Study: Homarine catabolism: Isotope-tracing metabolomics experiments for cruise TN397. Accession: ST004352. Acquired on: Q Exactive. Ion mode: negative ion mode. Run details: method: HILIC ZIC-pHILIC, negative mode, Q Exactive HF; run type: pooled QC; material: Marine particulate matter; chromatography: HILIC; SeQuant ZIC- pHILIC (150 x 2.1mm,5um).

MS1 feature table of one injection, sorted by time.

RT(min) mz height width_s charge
6.03 140.0457 1.1e5 11 -
6.03 117.0448 1.0e5 35 -
6.03 61.0270 1.0e5 23 -
6.03 192.0887 1.0e5 8 -
6.03 243.1002 1.0e5 3 -
6.03 187.0733 9.6e4 15 -
6.03 176.0573 9.0e4 8 -
6.03 223.0738 8.8e4 7 -
6.03 214.0812 8.6e4 5 -
6.03 141.0661 8.5e4 5 -
6.03 148.0702 8.4e4 12 -
6.03 205.0729 8.1e4 21 -
6.03 137.0712 7.9e4 5 -
6.03 164.0571 7.8e4 12 -
6.03 218.1048 7.3e4 12 -
6.03 123.0303 6.7e4 15 -
6.03 119.0435 6.5e4 15 -
6.03 176.0935 6.4e4 6 -
6.03 241.0847 6.4e4 26 -
6.03 158.0546 6.4e4 7 -
6.03 180.0774 5.8e4 13 -
6.03 126.0663 5.7e4 15 -
6.03 114.0550 5.5e4 22 -
6.03 132.0387 5.4e4 9 -
6.03 172.0512 5.4e4 7 -
6.03 199.0622 5.3e4 7 -
6.03 153.0662 5.3e4 8 -
6.03 103.0291 5.3e4 13 -
6.03 119.0479 4.9e4 13 -
6.03 151.0699 4.7e4 5 -
6.03 177.0412 4.6e4 5 -
6.04 108.0445 6.7e4 63 -
6.04 164.0652 5.3e4 7 -
6.06 152.0822 8.3e4 8 -
6.06 97.0033 7.2e4 17 -
6.06 139.0615 6.9e4 21 -
6.06 96.0193 6.2e4 8 -
6.06 124.0588 5.5e4 17 -
6.06 179.0932 5.1e4 7 -
6.06 215.0932 4.7e4 13 -
6.06 160.0703 4.5e4 30 -
6.07 61.0010 4.8e5 9 -
6.10 68.0243 8.6e4 8 -
6.10 230.1048 7.2e4 31 -
6.12 221.1547 6.8e4 31 -
6.13 91.0390 3.3e5 17 -
6.13 154.0867 1.1e5 16 -
6.15 214.0801 7.2e4 18 -
6.15 112.0587 4.3e4 11 -
6.16 86.0236 4.5e5 53 -
6.16 77.9685 7.2e4 29 -
6.18 115.0139 6.4e4 16 -
6.19 61.0361 1.2e5 31 -
6.19 191.0569 7.7e4 14 -
6.19 228.0889 6.7e4 17 -
6.19 92.0131 4.5e4 4 -
6.24 66.0166 5.3e4 24 -
6.24 146.0240 4.4e4 15 -
6.25 152.0016 1.3e5 49 -
6.27 61.0271 1.1e5 14 -
6.27 293.1765 7.2e4 24 -
6.27 157.0115 5.0e4 23 -
6.29 172.0068 2.4e5 15 -
6.30 213.0737 9.0e4 20 -
6.30 93.0277 7.6e4 25 -
6.30 129.0296 5.8e4 8 -
6.30 78.9657 5.5e4 37 -
6.30 218.1049 4.9e4 6 -
6.32 136.0395 2.2e5 23 -
6.32 117.0196 1.0e5 16 -
6.32 147.0556 6.6e4 32 -
6.32 123.0303 6.4e4 6 -
6.32 189.0890 6.2e4 20 -
6.32 158.0353 6.2e4 22 -
6.32 158.0547 5.9e4 9 -
6.33 134.0545 5.9e4 25 -
6.35 95.0683 8.4e4 10 -
6.36 61.0018 3.8e5 4 -
6.36 187.0734 7.9e4 18 -
6.36 251.0789 7.3e4 34 -
6.36 116.9335 6.3e4 16 -
6.36 180.0775 5.7e4 7 -
6.36 182.0467 5.4e4 22 -
6.36 199.1701 4.6e4 15 -
6.38 238.1278 7.4e4 55 -
6.38 122.0238 5.3e4 27 -
6.39 103.0291 5.7e4 10 -
6.39 114.0551 4.3e4 14 -
6.41 92.0495 1.6e5 40 -
6.42 61.0270 9.3e4 7 -
6.42 82.9599 7.7e4 77 -
6.43 96.9764 3.7e5 130 -
6.43 68.0243 7.4e4 49 -
6.45 132.0387 4.8e4 13 -
6.47 115.0058 5.6e4 41 -
6.48 66.0085 5.5e5 5 -
6.48 126.0300 7.1e4 5 -
6.48 112.0507 6.6e4 6 -
6.48 139.0615 5.5e4 16 -
6.48 96.0193 5.5e4 9 -
